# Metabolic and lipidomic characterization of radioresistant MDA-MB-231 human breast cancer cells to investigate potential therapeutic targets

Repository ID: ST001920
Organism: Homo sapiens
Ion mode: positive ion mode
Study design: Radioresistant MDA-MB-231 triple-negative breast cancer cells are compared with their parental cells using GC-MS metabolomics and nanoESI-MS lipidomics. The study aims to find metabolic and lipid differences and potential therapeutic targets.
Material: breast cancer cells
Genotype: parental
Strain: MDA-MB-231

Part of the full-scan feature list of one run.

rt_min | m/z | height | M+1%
0.02 | 594.4 | 3.6e4 | -
0.03 | 1013.4 | 3.6e4 | -
0.03 | 800.1 | 4.5e4 | -
0.03 | 759.4 | 3.2e4 | -
0.05 | 1011.0 | 1.1e5 | -
0.05 | 507.7 | 4.6e4 | -
0.06 | 506.6 | 1.4e5 | -
0.06 | 785.9 | 4.0e4 | -
0.06 | 788.8 | 4.7e4 | -
0.06 | 1012.1 | 9.1e4 | 63
0.06 | 819.3 | 5.9e4 | -
0.06 | 1009.4 | 3.8e4 | -
0.06 | 818.8 | 6.6e4 | 72
0.06 | 759.9 | 3.8e4 | -
0.07 | 802.7 | 8.5e4 | -
0.07 | 1009.1 | 3.7e4 | -
0.07 | 786.2 | 5.2e4 | -
0.07 | 818.4 | 4.9e4 | -
0.07 | 784.5 | 3.2e4 | -
0.08 | 1010.7 | 6.3e4 | -
0.08 | 761.4 | 6.1e4 | -
0.08 | 720.4 | 4.0e4 | -
0.08 | 820.1 | 3.4e4 | -
0.09 | 819.2 | 6.4e4 | -
0.09 | 788.5 | 5.1e4 | -
0.10 | 786.9 | 1.0e5 | -
0.10 | 803.6 | 7.1e4 | -
0.10 | 1013.5 | 4.2e4 | -
0.10 | 508.7 | 3.2e4 | -
0.10 | 818.1 | 3.6e4 | -
0.11 | 593.0 | 3.4e4 | -
0.11 | 760.7 | 9.8e4 | -
0.12 | 578.5 | 3.3e4 | 50
0.12 | 816.7 | 3.2e4 | -
0.13 | 595.1 | 4.1e4 | -
0.13 | 1011.1 | 1.1e5 | -
0.13 | 802.6 | 8.5e4 | -
0.13 | 782.7 | 3.2e4 | -
0.13 | 789.2 | 3.6e4 | 57
0.13 | 758.6 | 4.0e4 | -
0.15 | 786.6 | 1.1e5 | -
0.15 | 611.1 | 4.3e4 | -
0.16 | 734.5 | 3.2e4 | -
0.16 | 507.6 | 5.3e4 | 49
0.16 | 578.8 | 3.4e4 | -
0.16 | 1012.8 | 4.7e4 | -
0.16 | 746.5 | 4.0e4 | -
0.17 | 532.1 | 3.2e4 | 42
0.18 | 1012.2 | 9.8e4 | -
0.18 | 1010.5 | 5.7e4 | -
0.18 | 610.3 | 3.6e4 | -
0.18 | 732.7 | 5.5e4 | -
0.18 | 818.0 | 3.4e4 | -
0.18 | 785.3 | 3.3e4 | -
0.18 | 789.7 | 3.2e4 | 64
0.18 | 563.1 | 3.4e4 | -
0.18 | 819.2 | 6.2e4 | 67
0.18 | 720.5 | 4.4e4 | -
0.19 | 506.6 | 1.3e5 | 39
0.19 | 801.5 | 5.5e4 | -
0.19 | 1010.5 | 4.2e4 | -
0.19 | 786.9 | 1.1e5 | -
0.19 | 1013.2 | 6.3e4 | -
0.19 | 611.2 | 3.8e4 | -
0.19 | 734.5 | 3.6e4 | -
0.19 | 802.2 | 7.0e4 | -
0.19 | 732.5 | 7.5e4 | -
0.20 | 1009.8 | 3.2e4 | -
0.20 | 800.9 | 6.8e4 | -
0.20 | 818.9 | 7.3e4 | -
0.20 | 788.6 | 5.6e4 | -
0.21 | 1013.1 | 5.7e4 | -
0.21 | 762.5 | 3.2e4 | -
0.21 | 804.0 | 6.1e4 | -
0.21 | 802.6 | 7.2e4 | -
0.21 | 507.6 | 5.5e4 | -
0.21 | 804.2 | 5.2e4 | -
0.21 | 819.9 | 4.9e4 | -
0.21 | 578.7 | 3.4e4 | -
0.22 | 1011.5 | 1.3e5 | -
0.22 | 787.2 | 1.0e5 | -
0.22 | 758.6 | 5.0e4 | -
0.22 | 817.9 | 3.3e4 | -
0.22 | 785.9 | 3.7e4 | -
0.22 | 758.3 | 3.3e4 | -
0.23 | 803.5 | 6.1e4 | -
0.23 | 800.2 | 4.9e4 | -
0.23 | 594.5 | 3.7e4 | -
0.23 | 733.5 | 3.3e4 | -
0.23 | 1010.8 | 7.5e4 | -
0.23 | 761.5 | 6.4e4 | 48
0.23 | 801.3 | 5.7e4 | -
0.24 | 734.5 | 3.2e4 | -
0.24 | 819.1 | 6.2e4 | -
0.24 | 1012.5 | 9.4e4 | -
0.25 | 786.0 | 5.6e4 | -
0.25 | 818.5 | 4.4e4 | -
0.25 | 800.8 | 6.1e4 | -
0.25 | 1009.3 | 4.1e4 | -
0.25 | 507.6 | 4.5e4 | -
0.26 | 610.2 | 3.4e4 | -
0.26 | 820.3 | 3.9e4 | -
0.26 | 1010.1 | 3.5e4 | -
0.26 | 786.1 | 6.7e4 | -
0.26 | 720.4 | 3.6e4 | -
0.26 | 816.9 | 3.4e4 | -
0.27 | 787.9 | 8.4e4 | 66
0.27 | 758.3 | 3.3e4 | -
0.27 | 563.2 | 3.7e4 | -
0.27 | 1010.4 | 5.3e4 | -
0.28 | 506.6 | 1.1e5 | -
0.28 | 732.5 | 7.2e4 | -
0.28 | 1009.2 | 4.1e4 | -
0.28 | 802.1 | 6.6e4 | -
0.28 | 507.6 | 6.5e4 | -
0.28 | 788.8 | 4.7e4 | -
0.28 | 1013.8 | 3.5e4 | -
0.28 | 532.1 | 3.3e4 | 45
0.28 | 1011.1 | 1.2e5 | -
0.28 | 786.6 | 1.2e5 | -
0.28 | 818.9 | 6.3e4 | -
0.28 | 761.1 | 4.6e4 | -
0.28 | 802.4 | 8.5e4 | -
0.28 | 1013.4 | 6.6e4 | 56
0.28 | 594.8 | 4.4e4 | -
0.28 | 720.4 | 3.9e4 | -
0.28 | 733.5 | 3.4e4 | -
0.29 | 506.6 | 1.3e5 | -
0.29 | 746.5 | 3.7e4 | 37
0.29 | 817.2 | 3.4e4 | -
0.29 | 786.8 | 1.2e5 | -
0.29 | 801.1 | 6.9e4 | -
0.29 | 734.5 | 3.9e4 | -
0.30 | 1010.7 | 8.3e4 | -
0.30 | 610.8 | 3.6e4 | -
0.30 | 563.1 | 3.4e4 | -
0.30 | 804.8 | 3.2e4 | -
0.30 | 1012.5 | 9.0e4 | -
0.30 | 785.6 | 3.5e4 | -
0.30 | 820.0 | 4.3e4 | -
0.31 | 1013.3 | 6.4e4 | -
0.31 | 578.7 | 3.4e4 | -
0.31 | 507.6 | 5.3e4 | -
0.31 | 784.7 | 3.9e4 | -
0.31 | 760.5 | 1.2e5 | 50
0.31 | 787.2 | 1.1e5 | 58
0.31 | 802.8 | 8.7e4 | -
0.31 | 759.0 | 3.5e4 | -
0.31 | 759.5 | 3.3e4 | -
0.32 | 1010.9 | 1.2e5 | 89
0.32 | 786.6 | 1.1e5 | -
0.32 | 801.4 | 6.7e4 | -
0.32 | 819.1 | 6.7e4 | -
0.32 | 800.9 | 6.7e4 | -
0.32 | 758.6 | 4.0e4 | -
0.32 | 785.0 | 3.3e4 | -
0.32 | 1011.6 | 1.3e5 | -
0.32 | 787.9 | 8.8e4 | -
0.32 | 800.5 | 5.4e4 | -
0.32 | 734.5 | 3.5e4 | -
0.32 | 507.6 | 6.6e4 | -
0.32 | 804.0 | 6.2e4 | 51
0.32 | 761.5 | 6.0e4 | -
0.32 | 818.4 | 5.3e4 | -
0.32 | 801.8 | 4.2e4 | -
0.32 | 1014.5 | 3.5e4 | -
0.32 | 610.8 | 3.5e4 | -
0.33 | 803.8 | 5.5e4 | -
0.33 | 782.5 | 3.7e4 | -
0.33 | 1012.3 | 1.1e5 | 51
0.33 | 817.3 | 3.8e4 | -
0.33 | 762.5 | 3.2e4 | -
0.34 | 785.9 | 4.3e4 | -
0.34 | 720.4 | 3.5e4 | -
0.34 | 801.6 | 6.6e4 | -
0.34 | 746.5 | 3.4e4 | -
0.34 | 594.8 | 3.9e4 | -
0.34 | 1012.4 | 1.0e5 | -
0.34 | 803.0 | 1.0e5 | -
0.35 | 732.6 | 5.8e4 | -
0.35 | 1010.2 | 4.0e4 | -
0.35 | 787.2 | 1.0e5 | 62
0.35 | 818.7 | 6.2e4 | -
0.35 | 1010.4 | 4.7e4 | -
0.35 | 608.8 | 3.9e4 | -
0.35 | 820.4 | 3.7e4 | 76
0.35 | 1011.3 | 1.4e5 | -
0.35 | 803.2 | 9.7e4 | 58
0.36 | 1011.3 | 1.3e5 | -
0.36 | 784.5 | 3.6e4 | -
0.36 | 786.9 | 1.1e5 | -
0.36 | 820.0 | 4.0e4 | -
0.36 | 732.5 | 6.1e4 | -
0.37 | 818.2 | 4.4e4 | -
0.37 | 785.9 | 4.3e4 | -
0.37 | 563.2 | 3.6e4 | -
0.37 | 802.2 | 7.4e4 | -
0.37 | 789.2 | 3.8e4 | -
0.37 | 733.5 | 3.2e4 | -
0.37 | 816.7 | 3.2e4 | -
0.37 | 595.3 | 3.4e4 | -
0.38 | 786.5 | 9.8e4 | -
0.38 | 787.9 | 6.5e4 | -
0.38 | 800.1 | 3.7e4 | -
0.38 | 507.6 | 5.1e4 | -
0.39 | 1010.4 | 4.0e4 | -
0.39 | 610.5 | 3.9e4 | -
0.39 | 786.8 | 1.1e5 | 66
0.39 | 1012.4 | 9.5e4 | -
0.39 | 819.3 | 5.4e4 | -
0.39 | 758.5 | 4.0e4 | -
0.39 | 782.6 | 3.5e4 | -
0.39 | 532.1 | 3.3e4 | -
0.40 | 802.5 | 6.2e4 | -
0.40 | 818.3 | 3.5e4 | -
0.40 | 1011.7 | 8.6e4 | -
0.40 | 758.7 | 3.6e4 | -
0.40 | 1009.4 | 3.4e4 | -
0.40 | 800.8 | 6.2e4 | -
0.41 | 507.6 | 5.2e4 | -
0.41 | 788.9 | 4.6e4 | -
0.41 | 506.6 | 1.3e5 | -
0.41 | 732.5 | 5.5e4 | -
0.42 | 1012.5 | 7.6e4 | -
0.42 | 788.0 | 7.1e4 | -
0.42 | 761.2 | 5.4e4 | -
0.42 | 803.6 | 5.2e4 | -
0.42 | 786.6 | 9.1e4 | -
0.42 | 734.5 | 3.9e4 | -
0.43 | 801.9 | 4.6e4 | -
0.43 | 785.8 | 4.2e4 | -
0.43 | 610.4 | 3.4e4 | -
0.43 | 1009.2 | 3.8e4 | -
0.44 | 610.8 | 4.0e4 | -
0.44 | 819.0 | 6.5e4 | -
0.44 | 761.6 | 5.3e4 | -
0.44 | 594.5 | 3.9e4 | -
0.44 | 507.6 | 5.3e4 | -
0.44 | 820.7 | 3.2e4 | -
0.45 | 720.4 | 4.7e4 | -
0.45 | 1012.1 | 7.5e4 | -
0.45 | 1010.7 | 5.1e4 | -
0.45 | 802.0 | 4.8e4 | -
0.45 | 608.7 | 3.4e4 | -
0.45 | 1011.4 | 9.6e4 | -
0.45 | 1013.6 | 4.3e4 | -
0.46 | 609.1 | 3.2e4 | -
0.46 | 787.5 | 8.1e4 | -
0.46 | 788.0 | 6.0e4 | -
0.46 | 784.4 | 3.4e4 | -
0.46 | 800.3 | 4.6e4 | -
0.46 | 802.6 | 8.3e4 | -
0.46 | 819.7 | 3.6e4 | -
0.46 | 592.9 | 3.6e4 | -
0.46 | 1009.3 | 3.3e4 | -
0.47 | 563.1 | 4.6e4 | -
0.47 | 759.8 | 3.3e4 | -
0.47 | 801.1 | 7.4e4 | -
0.47 | 802.5 | 7.3e4 | -
0.47 | 578.8 | 3.4e4 | -
0.47 | 788.5 | 4.7e4 | -
0.47 | 1010.9 | 7.9e4 | -
0.48 | 804.5 | 3.8e4 | -
0.48 | 818.7 | 5.3e4 | -
0.48 | 608.8 | 3.5e4 | -
0.48 | 761.1 | 3.5e4 | -
0.49 | 803.2 | 6.7e4 | -
0.49 | 761.4 | 5.6e4 | -
0.49 | 507.6 | 5.1e4 | -
0.49 | 594.7 | 3.2e4 | -
0.49 | 818.4 | 4.4e4 | -
0.49 | 785.5 | 3.6e4 | -
0.49 | 800.3 | 3.6e4 | -
0.49 | 786.6 | 9.6e4 | -
0.49 | 784.6 | 4.0e4 | -
0.49 | 610.7 | 3.7e4 | -
0.49 | 733.6 | 3.6e4 | -
0.50 | 786.5 | 1.0e5 | 75
0.50 | 1012.4 | 9.0e4 | -
0.50 | 819.2 | 6.2e4 | -
0.50 | 819.2 | 6.0e4 | -
0.50 | 818.4 | 4.6e4 | -
0.50 | 732.5 | 6.8e4 | -
0.50 | 746.5 | 3.5e4 | -
0.50 | 720.4 | 3.8e4 | 48
0.50 | 758.4 | 3.4e4 | -
0.50 | 816.8 | 3.2e4 | -
0.51 | 1010.4 | 4.8e4 | -
0.51 | 801.8 | 4.7e4 | -
0.51 | 820.1 | 3.7e4 | -
0.51 | 803.3 | 7.8e4 | -
0.51 | 611.0 | 4.0e4 | -
0.51 | 734.5 | 3.3e4 | -
0.52 | 804.1 | 5.3e4 | -
0.52 | 732.5 | 5.2e4 | -
0.52 | 800.8 | 6.2e4 | -
0.52 | 761.5 | 6.3e4 | -
0.53 | 803.1 | 9.9e4 | -
0.53 | 578.9 | 3.2e4 | 50
0.53 | 1010.5 | 3.7e4 | -
0.54 | 1013.2 | 4.8e4 | 39
0.54 | 786.6 | 9.5e4 | -
0.54 | 1011.7 | 9.3e4 | -
0.54 | 761.7 | 5.6e4 | -
0.54 | 787.2 | 9.7e4 | -
0.54 | 820.0 | 3.9e4 | -
0.55 | 786.1 | 4.3e4 | -
0.56 | 819.4 | 4.6e4 | -
0.56 | 800.0 | 3.3e4 | -
0.56 | 761.1 | 3.5e4 | -
0.56 | 805.1 | 3.4e4 | -
0.57 | 788.9 | 4.3e4 | -
0.57 | 746.4 | 3.6e4 | 49
0.57 | 720.5 | 4.3e4 | -
0.57 | 758.5 | 3.6e4 | 69
0.57 | 800.3 | 4.1e4 | -
0.57 | 758.5 | 3.8e4 | -
0.57 | 820.2 | 3.6e4 | -
0.57 | 610.6 | 3.8e4 | -
0.57 | 594.5 | 3.4e4 | -
0.57 | 506.6 | 1.3e5 | 32
0.58 | 803.2 | 8.1e4 | 48
0.58 | 761.5 | 5.2e4 | -
0.58 | 608.8 | 3.3e4 | -
0.58 | 1011.1 | 9.7e4 | -
0.58 | 802.7 | 7.0e4 | -
0.58 | 800.6 | 5.5e4 | -
0.58 | 563.1 | 3.4e4 | -
0.58 | 732.5 | 5.9e4 | 40
0.58 | 786.0 | 4.5e4 | -
0.58 | 819.9 | 4.3e4 | -
0.59 | 720.4 | 3.5e4 | -
0.60 | 802.2 | 5.9e4 | -
0.60 | 1011.1 | 9.1e4 | -
0.60 | 800.1 | 3.7e4 | -
0.60 | 733.5 | 3.2e4 | -
0.61 | 802.8 | 9.1e4 | 72
0.61 | 1010.6 | 5.1e4 | -
0.61 | 819.8 | 3.5e4 | -
0.62 | 720.4 | 3.9e4 | -
0.62 | 734.5 | 3.3e4 | -
0.62 | 788.8 | 4.4e4 | -
0.62 | 804.7 | 3.5e4 | -
0.62 | 608.6 | 3.5e4 | -
0.62 | 1013.4 | 4.7e4 | 42
0.62 | 784.8 | 3.3e4 | -
0.62 | 801.1 | 5.6e4 | -
0.62 | 801.2 | 6.9e4 | -
0.62 | 507.6 | 4.6e4 | 49
0.63 | 610.9 | 4.1e4 | -
0.63 | 594.2 | 3.6e4 | -
0.63 | 746.6 | 3.3e4 | 54
0.63 | 787.1 | 9.4e4 | -
0.63 | 1012.3 | 7.4e4 | -
0.63 | 802.7 | 8.3e4 | 76
0.63 | 817.1 | 3.7e4 | -
0.64 | 784.5 | 3.8e4 | -
0.64 | 609.3 | 3.3e4 | -
0.64 | 788.3 | 6.6e4 | -
0.64 | 611.0 | 4.0e4 | -
0.64 | 761.7 | 4.9e4 | -
0.64 | 1009.3 | 3.4e4 | -
0.65 | 1011.1 | 9.1e4 | -
0.65 | 800.6 | 6.2e4 | -
0.65 | 819.8 | 3.6e4 | -
0.65 | 760.7 | 8.7e4 | -
0.65 | 819.2 | 5.8e4 | -
0.65 | 563.2 | 3.3e4 | -
0.65 | 732.5 | 5.1e4 | -
0.65 | 785.9 | 4.5e4 | -
0.66 | 595.3 | 3.2e4 | -
0.66 | 507.6 | 5.3e4 | -
0.66 | 718.5 | 3.2e4 | -
0.66 | 801.2 | 6.8e4 | -
0.66 | 819.0 | 6.4e4 | -
0.66 | 594.8 | 4.0e4 | -
0.66 | 759.7 | 3.3e4 | -
0.66 | 610.8 | 3.7e4 | 63
0.67 | 1013.2 | 4.8e4 | -
0.67 | 758.6 | 3.7e4 | -
0.67 | 720.5 | 3.9e4 | -
0.67 | 760.5 | 1.1e5 | -
0.67 | 761.2 | 4.1e4 | -
0.67 | 594.7 | 3.3e4 | -
0.67 | 820.4 | 3.2e4 | -
0.68 | 804.3 | 4.6e4 | -
0.68 | 782.6 | 3.1e4 | -
0.68 | 732.5 | 5.0e4 | -
0.68 | 1013.3 | 4.6e4 | 50
0.68 | 782.6 | 3.3e4 | -
0.69 | 787.0 | 9.4e4 | -
0.69 | 760.5 | 8.4e4 | -
0.69 | 802.2 | 6.5e4 | -
0.69 | 720.4 | 3.9e4 | -
0.70 | 786.1 | 4.4e4 | -
0.70 | 819.9 | 4.3e4 | -
0.70 | 1011.5 | 9.2e4 | -
0.71 | 819.1 | 6.7e4 | -
0.71 | 746.4 | 3.2e4 | -
0.71 | 802.5 | 6.4e4 | -
